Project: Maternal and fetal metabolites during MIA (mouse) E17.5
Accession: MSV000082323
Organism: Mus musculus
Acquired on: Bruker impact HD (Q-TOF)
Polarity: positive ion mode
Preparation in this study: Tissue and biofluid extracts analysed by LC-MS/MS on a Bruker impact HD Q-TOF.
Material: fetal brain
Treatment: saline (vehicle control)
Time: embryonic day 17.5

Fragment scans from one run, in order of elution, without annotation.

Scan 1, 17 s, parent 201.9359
Mass: 85.030; 85.090; 85.967; 88.087; 112.075; 129.137; 144.106; 145.053; 158.099; 160.007; 166.025; 175.043; 185.128; 201.935
norm. int.: 100; 3; 9; 3; 7; 6; 24; 29; 8; 6; 3; 4; 5; 59

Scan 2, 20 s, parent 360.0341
Mass: 114.055; 123.045; 132.098; 152.056; 161.019; 165.058; 166.059; 182.084; 184.073; 185.073; 186.019; 224.079; 229.117; 360.033
norm. int.: 5; 7; 9; 8; 5; 7; 7; 27; 19; 6; 6; 5; 5; 100

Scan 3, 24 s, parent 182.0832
Mass: 97.970; 103.016; 113.963; 119.049; 123.045; 124.999; 136.078; 137.080; 141.963; 147.045; 159.969; 165.056; 177.980; 182.082
norm. int.: 7; 7; 13; 18; 31; 9; 100; 7; 7; 12; 55; 88; 7; 94

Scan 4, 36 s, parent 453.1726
Mass: 86.098; 132.102; 136.065; 174.042; 194.049; 212.055; 215.016; 222.042; 240.050; 258.059; 276.068; 304.070; 322.078; 323.089
norm. int.: 35; 91; 9; 13; 32; 18; 9; 11; 13; 37; 9; 16; 100; 9

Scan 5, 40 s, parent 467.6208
Mass: 130.050; 148.060; 177.033; 194.044; 212.058; 231.046; 240.052; 258.064; 276.074; 286.056; 304.071; 307.085; 322.078; 355.077
norm. int.: 42; 29; 42; 24; 29; 62; 21; 28; 32; 24; 20; 35; 100; 22

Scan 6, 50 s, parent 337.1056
Mass: 85.066; 102.054; 151.003; 164.985; 200.972; 204.003; 218.932; 221.008; 222.009; 223.987; 293.881; 313.967; 320.968; 337.105
norm. int.: 8; 8; 7; 6; 9; 8; 11; 8; 9; 11; 9; 8; 7; 100

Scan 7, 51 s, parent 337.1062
Mass: 149.010; 166.087; 177.037; 221.028; 235.051; 242.949; 245.044; 251.043; 267.058; 278.882; 310.938; 314.013; 318.992; 337.104
norm. int.: 10; 15; 9; 9; 9; 17; 10; 9; 24; 12; 9; 8; 9; 100

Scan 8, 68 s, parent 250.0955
Mass: 136.064; 190.968; 225.029; 250.095
norm. int.: 100; 3; 3; 78

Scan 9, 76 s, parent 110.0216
Mass: 86.010; 87.004; 96.010; 99.013
norm. int.: 19; 97; 100; 26

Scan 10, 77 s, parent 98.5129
Mass: 87.005; 96.003
norm. int.: 100; 17

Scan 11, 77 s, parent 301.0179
Mass: 170.069; 183.112; 185.002; 185.085; 186.092; 204.034; 206.036; 221.060; 222.063; 223.055; 228.019; 228.067; 257.981; 301.015
norm. int.: 10; 9; 10; 28; 42; 14; 10; 100; 16; 30; 9; 11; 13; 31

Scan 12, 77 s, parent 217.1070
Mass: 97.107; 102.056; 111.033; 146.997; 152.929; 154.991; 162.007; 171.098; 171.914; 183.020; 217.105
norm. int.: 10; 10; 5; 10; 7; 11; 7; 9; 10; 8; 100

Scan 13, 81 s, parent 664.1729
Mass: 142.088; 177.031; 184.098; 211.096; 231.048; 293.100; 437.158; 438.151; 491.160; 535.123; 566.197; 567.193; 568.209; 664.173
norm. int.: 9; 13; 5; 5; 12; 15; 32; 10; 7; 11; 42; 17; 6; 100

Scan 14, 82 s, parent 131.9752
Mass: 84.956; 85.065; 90.948; 113.964; 117.058; 118.062; 122.020; 122.062; 129.035; 131.973
norm. int.: 45; 47; 42; 84; 100; 40; 49; 75; 56; 51

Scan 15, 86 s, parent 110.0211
Mass: 82.020; 82.096; 87.004; 96.011; 99.013
norm. int.: 5; 5; 52; 100; 19

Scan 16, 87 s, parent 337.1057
Mass: 84.083; 141.982; 166.089; 215.162; 219.088; 222.076; 235.111; 258.960; 268.823; 286.151; 289.852; 317.117; 326.130; 337.108
norm. int.: 12; 10; 9; 11; 10; 14; 14; 11; 12; 11; 12; 18; 10; 100

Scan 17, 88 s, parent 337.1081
Mass: 84.083; 86.096; 129.055; 130.087; 229.126; 231.054; 239.050; 273.752; 299.108; 301.054; 328.142; 335.129; 335.166; 337.104
norm. int.: 16; 14; 18; 15; 19; 16; 20; 18; 19; 16; 14; 25; 15; 100

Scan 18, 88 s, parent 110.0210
Mass: 78.001; 81.037; 87.005; 90.949; 96.008; 98.013; 99.016; 105.013
norm. int.: 26; 25; 91; 23; 100; 14; 66; 34

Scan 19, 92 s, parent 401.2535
Mass: 86.096; 116.069; 145.064; 156.115; 158.088; 159.977; 175.120; 252.079; 271.192; 329.125; 394.888; 395.183; 399.149; 401.255
norm. int.: 18; 16; 14; 20; 18; 17; 29; 18; 18; 18; 15; 21; 18; 100

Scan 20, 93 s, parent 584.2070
Mass: 147.060; 164.017; 231.049; 232.054; 233.039; 256.015; 325.099; 391.109; 423.036; 437.156; 454.139; 510.197; 546.910; 584.206
norm. int.: 23; 13; 23; 12; 14; 11; 57; 18; 11; 14; 45; 12; 14; 100

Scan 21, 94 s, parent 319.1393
Mass: 110.046; 129.066; 162.041; 166.058; 174.126; 183.117; 198.132; 199.948; 219.972; 227.057; 257.121; 266.863; 291.019; 319.140
norm. int.: 7; 10; 9; 9; 8; 7; 9; 7; 9; 7; 8; 8; 8; 100

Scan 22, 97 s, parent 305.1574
Mass: 84.081; 86.097; 135.048; 157.089; 202.119; 205.104; 206.092; 226.160; 235.015; 242.981; 277.074; 279.770; 301.130; 305.156
norm. int.: 11; 9; 11; 13; 9; 10; 11; 8; 11; 9; 12; 11; 8; 100

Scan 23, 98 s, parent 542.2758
Mass: 86.096; 98.062; 129.103; 153.109; 205.098; 226.120; 254.117; 451.461; 456.493; 498.497; 506.775; 540.222; 540.763; 542.279
norm. int.: 12; 11; 11; 12; 9; 10; 9; 9; 10; 19; 10; 9; 26; 100

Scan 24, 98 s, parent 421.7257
Mass: 86.099; 102.054; 129.100; 130.051; 180.052; 213.155; 231.069; 255.144; 272.172; 308.091; 345.107; 402.216; 420.142; 421.729
norm. int.: 62; 12; 11; 10; 12; 16; 12; 26; 15; 34; 21; 12; 24; 100

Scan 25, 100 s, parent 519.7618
Mass: 129.101; 139.089; 148.061; 157.132; 185.130; 235.941; 314.174; 418.693; 460.205; 482.262; 483.264; 517.289; 518.244; 519.768
norm. int.: 48; 33; 100; 38; 61; 38; 86; 50; 72; 77; 32; 38; 40; 61

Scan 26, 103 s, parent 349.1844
Mass: 134.047; 144.109; 158.047; 175.125; 200.055; 201.124; 202.109; 214.967; 222.984; 295.158; 330.172; 341.805; 347.203; 349.184
norm. int.: 6; 7; 5; 5; 5; 8; 13; 4; 7; 5; 5; 7; 5; 100

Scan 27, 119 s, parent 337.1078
Mass: 86.094; 88.043; 122.072; 134.017; 150.027; 228.998; 233.072; 264.993; 272.918; 278.810; 282.079; 285.160; 335.092; 337.107
norm. int.: 15; 11; 9; 9; 11; 11; 15; 11; 10; 13; 9; 12; 11; 100

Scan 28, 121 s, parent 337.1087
Mass: 120.073; 128.045; 129.066; 191.044; 222.001; 232.119; 279.074; 290.152; 291.002; 318.324; 319.290; 320.294; 329.190; 337.107
norm. int.: 11; 8; 8; 7; 7; 7; 8; 11; 8; 8; 8; 7; 12; 100

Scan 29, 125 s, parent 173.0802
Mass: 90.904; 102.968; 113.022; 115.039; 117.016; 122.020; 128.982; 149.023; 149.943; 150.017; 154.018; 168.027; 169.948; 173.081
norm. int.: 11; 8; 11; 12; 13; 12; 5; 14; 34; 48; 11; 8; 13; 100

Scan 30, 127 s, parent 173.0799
Mass: 90.900; 97.027; 113.940; 131.014; 132.934; 133.010; 147.030; 147.085; 149.940; 150.015; 162.006; 167.955; 169.040; 173.082
norm. int.: 6; 9; 9; 11; 9; 9; 9; 11; 12; 32; 10; 6; 14; 100

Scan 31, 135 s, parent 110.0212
Mass: 87.006; 96.011; 99.014; 105.009
norm. int.: 29; 100; 16; 24

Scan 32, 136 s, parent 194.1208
Mass: 132.081; 135.010; 135.046; 136.929; 148.122; 149.007; 149.028; 157.010; 159.045; 176.109; 194.120
norm. int.: 11; 8; 40; 10; 5; 8; 8; 14; 11; 16; 100

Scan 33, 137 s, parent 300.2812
Mass: 88.038; 119.084; 121.102; 133.063; 140.142; 163.042; 183.042; 185.026; 203.000; 242.043; 258.117; 263.730; 279.061; 300.279
norm. int.: 6; 6; 6; 8; 13; 5; 5; 5; 5; 5; 6; 6; 7; 100

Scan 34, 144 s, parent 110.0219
Mass: 87.005; 87.861; 95.933; 96.011; 98.017; 99.014; 99.948
norm. int.: 100; 9; 15; 48; 15; 71; 10

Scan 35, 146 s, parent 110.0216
Mass: 78.000; 81.032; 87.004; 96.011; 98.013; 108.018
norm. int.: 22; 12; 100; 65; 22; 28

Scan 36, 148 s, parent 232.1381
Mass: 128.143; 157.008; 169.101; 173.104; 179.973; 183.974; 188.125; 188.146; 209.040; 209.143; 211.083; 215.113; 227.969; 232.140
norm. int.: 19; 10; 9; 11; 10; 11; 10; 8; 10; 12; 9; 11; 10; 100

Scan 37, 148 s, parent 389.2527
Mass: 121.031; 147.048; 147.066; 159.125; 178.960; 200.901; 238.977; 244.970; 310.930; 312.990; 322.986; 340.413; 387.239; 389.250
norm. int.: 9; 10; 12; 10; 13; 10; 12; 10; 19; 10; 12; 10; 9; 100

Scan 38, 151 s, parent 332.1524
Mass: 130.983; 148.004; 149.061; 160.004; 193.978; 220.028; 256.103; 256.230; 278.878; 289.045; 296.205; 310.862; 317.125; 332.152
norm. int.: 3; 3; 7; 25; 4; 15; 3; 3; 3; 4; 3; 4; 3; 100

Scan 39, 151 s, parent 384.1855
Mass: 137.105; 177.131; 203.106; 217.167; 233.190; 234.196; 259.174; 269.976; 272.062; 286.107; 328.126; 332.943; 342.173; 384.185
norm. int.: 6; 10; 18; 9; 63; 22; 15; 8; 6; 7; 8; 6; 25; 100

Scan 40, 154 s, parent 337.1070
Mass: 134.069; 146.995; 162.872; 163.009; 163.110; 169.025; 171.027; 188.075; 191.148; 193.032; 209.173; 211.022; 219.028; 337.107
norm. int.: 9; 9; 8; 9; 8; 8; 10; 9; 9; 11; 8; 11; 11; 100

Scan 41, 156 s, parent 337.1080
Mass: 152.049; 187.880; 189.019; 208.056; 226.097; 233.067; 259.085; 263.249; 286.111; 328.189; 332.013; 334.093; 335.229; 337.104
norm. int.: 10; 11; 12; 10; 10; 9; 9; 11; 10; 13; 10; 11; 9; 100

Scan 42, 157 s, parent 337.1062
Mass: 123.059; 128.084; 143.040; 146.991; 192.846; 233.155; 263.221; 289.811; 290.267; 308.883; 319.254; 331.213; 335.225; 337.109
norm. int.: 8; 12; 10; 10; 11; 14; 7; 13; 7; 5; 6; 7; 13; 100

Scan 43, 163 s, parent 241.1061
Mass: 97.065; 118.921; 120.058; 125.099; 136.049; 147.966; 170.018; 195.969; 206.010; 219.027; 223.169; 231.057; 241.106
norm. int.: 12; 7; 7; 8; 7; 8; 8; 6; 7; 8; 8; 5; 100

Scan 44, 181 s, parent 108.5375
Mass: 87.006; 90.906; 96.008
norm. int.: 100; 34; 74

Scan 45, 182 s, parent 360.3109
Mass: 88.066; 117.055; 158.025; 256.001; 261.070; 268.112; 270.253; 270.279; 270.307; 304.049; 305.013; 323.910; 334.161; 360.313
norm. int.: 11; 39; 16; 15; 12; 13; 12; 45; 13; 17; 12; 13; 14; 100

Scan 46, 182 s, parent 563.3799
Mass: 229.976; 259.118; 326.007; 328.944; 352.953; 377.201; 387.954; 439.319; 447.690; 469.136; 490.000; 493.581; 525.947; 563.376
norm. int.: 12; 8; 8; 8; 8; 8; 9; 9; 9; 8; 8; 8; 8; 100

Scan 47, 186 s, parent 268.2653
Mass: 86.061; 112.122; 131.005; 131.996; 136.006; 141.959; 145.055; 164.870; 188.923; 190.960; 193.001; 199.025; 240.025; 268.266
norm. int.: 9; 10; 11; 8; 5; 8; 4; 6; 5; 5; 6; 5; 7; 100

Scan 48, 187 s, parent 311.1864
Mass: 146.973; 181.048; 209.122; 210.121; 219.027; 237.114; 241.968; 243.161; 252.165; 255.125; 293.164; 293.193; 309.119; 311.187
norm. int.: 24; 37; 100; 37; 22; 79; 21; 23; 21; 35; 39; 21; 23; 61

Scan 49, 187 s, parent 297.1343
Mass: 105.035; 123.075; 133.066; 134.070; 163.042; 202.966; 208.006; 245.049; 249.055; 253.102; 265.119; 272.877; 279.118; 297.133
norm. int.: 8; 10; 100; 22; 8; 8; 13; 7; 9; 11; 9; 7; 11; 7

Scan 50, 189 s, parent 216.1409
Mass: 95.086; 119.072; 122.879; 144.086; 150.846; 158.101; 159.106; 174.001; 177.008; 187.104; 187.130; 188.109; 214.094; 216.142
norm. int.: 5; 4; 5; 7; 5; 7; 8; 4; 6; 9; 5; 10; 8; 100

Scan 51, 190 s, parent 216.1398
Mass: 84.087; 131.072; 156.104; 158.100; 172.137; 173.084; 175.029; 177.038; 187.132; 188.106; 189.146; 206.957; 214.176; 216.141
norm. int.: 3; 3; 4; 3; 3; 7; 3; 5; 4; 6; 3; 4; 3; 100

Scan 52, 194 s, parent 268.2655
Mass: 86.061; 137.096; 156.040; 188.021; 188.077; 193.041; 209.016; 209.049; 211.106; 221.183; 221.971; 229.084; 245.092; 268.267
norm. int.: 4; 4; 5; 3; 4; 4; 3; 5; 8; 5; 4; 6; 3; 100

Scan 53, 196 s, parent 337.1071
Mass: 81.069; 107.083; 146.095; 179.039; 203.027; 248.958; 265.996; 269.988; 299.114; 299.195; 300.975; 307.143; 335.154; 337.106
norm. int.: 8; 7; 7; 9; 10; 8; 8; 7; 9; 8; 8; 8; 15; 100

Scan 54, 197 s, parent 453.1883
Mass: 86.095; 187.138; 252.170; 256.075; 259.031; 268.020; 316.141; 323.035; 337.061; 369.145; 371.108; 392.191; 413.833; 453.190
norm. int.: 6; 5; 5; 5; 5; 5; 5; 6; 5; 6; 5; 6; 6; 100

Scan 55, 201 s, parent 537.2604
Mass: 111.045; 119.086; 120.089; 123.057; 124.057; 129.055; 135.083; 136.085; 147.067; 281.140; 282.144; 415.215; 416.219; 417.218
norm. int.: 4; 84; 4; 100; 4; 4; 28; 5; 7; 13; 3; 61; 12; 5

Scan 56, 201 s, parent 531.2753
Mass: 91.053; 117.072; 118.088; 119.086; 120.091; 133.068; 135.083; 235.150; 263.129; 264.135; 397.210; 437.200; 531.275
norm. int.: 3; 4; 19; 100; 7; 12; 8; 4; 12; 5; 8; 6; 27

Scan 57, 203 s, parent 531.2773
Mass: 114.067; 118.086; 119.087; 120.089; 135.078; 225.022; 263.131; 397.209; 411.179; 416.215; 437.195; 438.210; 471.398; 473.104
norm. int.: 13; 38; 100; 30; 15; 15; 29; 18; 8; 9; 48; 12; 8; 14

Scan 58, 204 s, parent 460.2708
Mass: 104.108; 119.086; 167.012; 184.998; 211.974; 270.214; 275.106; 308.076; 326.664; 393.710; 394.162; 394.188; 415.208; 450.301
norm. int.: 60; 100; 37; 38; 38; 43; 44; 50; 88; 40; 49; 38; 81; 52

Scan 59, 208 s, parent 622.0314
Mass: 232.923; 243.944; 245.936; 247.928; 310.183; 393.979; 408.413; 413.975; 416.890; 476.011; 477.987; 522.952; 540.002; 622.029
norm. int.: 3; 3; 5; 3; 14; 3; 3; 5; 3; 3; 4; 3; 14; 100

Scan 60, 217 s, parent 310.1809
Mass: 135.002; 149.012; 167.045; 208.959; 220.986; 239.043; 258.996; 263.984; 266.888; 270.042; 276.148; 296.172; 308.228; 310.179
norm. int.: 10; 5; 5; 6; 5; 5; 7; 5; 5; 4; 11; 5; 5; 100
